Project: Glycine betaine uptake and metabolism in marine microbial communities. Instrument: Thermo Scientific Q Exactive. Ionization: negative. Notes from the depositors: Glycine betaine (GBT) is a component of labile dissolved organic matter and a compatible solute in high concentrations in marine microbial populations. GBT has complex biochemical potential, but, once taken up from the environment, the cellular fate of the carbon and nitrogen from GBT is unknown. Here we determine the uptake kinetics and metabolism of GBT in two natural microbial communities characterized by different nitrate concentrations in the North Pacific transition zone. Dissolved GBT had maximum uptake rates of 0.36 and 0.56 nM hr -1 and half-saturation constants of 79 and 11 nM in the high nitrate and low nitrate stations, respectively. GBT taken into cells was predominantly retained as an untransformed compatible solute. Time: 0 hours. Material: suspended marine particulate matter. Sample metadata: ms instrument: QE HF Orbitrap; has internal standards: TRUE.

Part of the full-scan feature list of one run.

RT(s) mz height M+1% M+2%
628 61.000 1.6e6 - -
630 106.040 5.1e6 - -
630 107.035 1.7e6 - -
630 109.040 1.2e6 - -
632 60.983 1.5e6 - -
635 60.870 8.2e5 - -
637 60.996 7.0e6 - -
637 60.983 1.6e6 - -
638 60.008 2.2e6 - -
640 124.006 3.7e6 - -
643 76.969 8.3e5 - -
644 94.979 9.2e6 - -
645 128.031 2.4e6 - -
645 172.957 2.1e6 - -
646 60.988 7.6e6 - -
646 61.001 1.5e6 - -
646 116.927 8.2e5 - -
649 61.987 2.3e6 - -
654 60.984 1.5e6 - -
655 60.983 1.6e6 - -
655 116.927 8.0e5 - -
657 106.040 3.9e6 - -
657 107.035 1.3e6 - -
659 60.996 7.5e6 - -
660 60.983 1.6e6 - -
661 165.019 4.3e6 9 -
661 121.028 1.5e6 9 -
661 90.970 9.6e5 - -
664 60.870 9.2e5 - -
667 61.000 1.5e6 - -
676 60.983 1.7e6 - -
676 61.017 7.9e5 - -
678 106.040 8.6e6 - -
678 109.040 2.3e6 - -
678 83.024 2.0e6 - -
678 145.051 1.7e6 - -
678 132.056 1.6e6 - -
678 131.035 9.3e5 - -
678 136.051 8.7e5 - -
684 61.000 1.5e6 - -
685 60.996 6.8e6 - -
685 80.964 1.2e6 - -
687 60.992 7.3e8 - -
691 60.967 8.7e5 - -
691 61.017 8.5e5 - -
693 61.995 1.1e7 - -
695 94.979 2.3e6 - -
695 60.983 1.6e6 - -
699 60.983 1.6e6 - -
700 106.040 4.9e6 - -
700 107.035 1.8e6 - -
700 132.056 1.3e6 - -
700 61.002 8.0e5 - -
705 94.979 2.1e6 - -
710 106.040 5.7e6 - -
710 107.035 2.1e6 - -
710 109.040 1.5e6 - -
710 145.051 1.1e6 - -
710 91.029 8.2e5 - -
712 351.041 1.4e6 12 -
714 353.150 4.1e6 - -
714 61.017 8.7e5 - -
715 60.984 1.2e6 - -
715 61.000 1.6e6 - -
717 60.967 8.2e5 - -
721 60.983 1.5e6 - -
722 106.040 4.9e6 - -
723 146.045 3.1e6 6 -
723 61.000 1.6e6 - -
724 90.970 1.2e6 - -
726 60.983 1.4e6 - -
726 60.983 1.3e6 - -
728 94.979 1.6e6 - -
739 94.979 1.5e6 - -
744 121.043 4.6e6 4 -
744 117.018 9.4e5 - -
745 60.983 1.6e6 - -
751 61.987 1.9e6 - -
757 61.987 1.8e6 - -
758 60.983 1.5e6 - -
762 61.001 1.6e6 - -
764 353.150 3.3e6 - -
766 60.967 8.1e5 - -
767 165.019 2.3e6 10 -
770 61.000 1.6e6 - -
777 60.983 1.2e6 - -
779 60.984 9.8e5 - -
781 106.040 8.6e6 6 -
781 107.035 3.6e6 - -
781 145.051 1.4e6 - -
781 91.029 1.2e6 - -
781 131.035 1.0e6 - -
788 132.056 1.8e6 - -
788 65.013 9.4e5 - -
789 83.024 2.6e6 - -
789 109.040 2.2e6 - -
789 60.983 1.6e6 - -
791 60.967 9.3e5 - -
792 61.002 1.2e6 - -
793 60.996 7.5e6 - -
793 60.983 1.7e6 - -
795 74.993 1.9e6 - -
795 61.000 1.6e6 - -
796 90.970 1.4e6 - -
796 60.870 8.3e5 - -
797 60.983 1.4e6 - -
799 60.982 1.1e6 - -
800 61.000 1.5e6 - -
807 131.035 8.9e5 - -
810 132.056 1.5e6 - -
810 106.040 8.2e6 5 -
810 107.035 2.6e6 - -
810 145.051 1.4e6 - -
810 148.051 8.7e5 - -
810 65.013 8.4e5 - -
813 60.983 1.6e6 - -
816 106.040 4.6e6 - -
816 60.983 1.6e6 - -
816 145.051 9.3e5 - -
818 61.987 1.8e6 - -
825 106.040 6.9e6 - -
825 107.035 2.5e6 - -
825 132.056 1.4e6 - -
825 145.051 1.3e6 - -
827 60.870 7.9e5 - -
830 140.976 7.5e6 - -
830 95.983 3.8e6 - -
833 65.013 1.4e6 - -
833 91.029 9.1e5 - -
834 107.035 1.6e6 - -
835 60.992 8.0e8 - -
835 216.897 1.8e6 - -
835 96.714 8.6e5 - -
837 60.008 2.2e6 - -
838 60.996 7.8e6 - -
838 97.958 7.2e6 - -
838 60.983 1.8e6 - -
838 96.941 1.7e6 - -
839 314.865 5.0e6 17 24
839 106.040 4.4e6 - -
839 107.035 2.1e6 - -
839 330.842 1.5e6 - -
840 96.959 9.1e8 0 5
840 176.916 2.3e6 - -
840 292.895 1.6e6 - -
840 176.997 8.3e5 - -
840 194.927 1.7e8 0 9
840 216.909 3.8e6 - -
840 79.956 3.7e6 - -
840 195.926 2.5e6 - -
842 96.714 1.1e6 - -
842 97.205 1.0e6 - -
842 60.870 9.3e5 - -
842 61.003 8.4e5 - -
842 61.996 1.3e6 - -
842 96.977 1.2e6 - -
843 96.942 1.4e6 - -
844 60.008 2.3e6 9 -
844 60.967 1.7e6 - -
844 61.016 9.6e5 - -
846 60.983 1.7e6 - -
846 61.017 8.1e5 - -
847 61.995 1.2e7 - -
847 118.941 1.5e6 - -
848 62.996 8.5e6 - -
849 107.035 2.2e6 - -
849 65.013 1.8e6 - -
849 109.040 1.6e6 - -
849 145.051 9.2e5 - -
850 136.939 2.1e6 15 17
850 83.024 1.7e6 - -
850 60.870 8.9e5 - -
853 88.987 1.6e6 - -
865 61.001 1.5e6 - -
867 60.983 1.8e6 - -
870 61.001 1.7e6 - -
872 60.988 7.3e6 - -
874 60.870 8.1e5 - -
877 106.040 5.3e6 - -
877 145.051 1.1e6 - -
878 60.983 1.5e6 - -
880 96.959 1.4e6 - -
881 60.984 1.4e6 - -
881 61.002 1.1e6 - -
886 90.970 1.3e6 - -
891 60.983 1.3e6 - -
891 60.967 9.8e5 - -
891 61.017 9.0e5 - -
893 60.983 1.6e6 - -
898 60.008 1.9e6 - -
899 60.982 1.4e6 - -
900 107.035 2.3e6 - -
901 132.056 1.3e6 - -
905 109.040 1.4e6 - -
907 61.001 1.6e6 - -
908 90.970 1.4e6 - -
915 65.013 9.9e5 - -
916 106.040 7.9e6 6 -
916 132.056 1.8e6 - -
916 60.983 1.4e6 - -
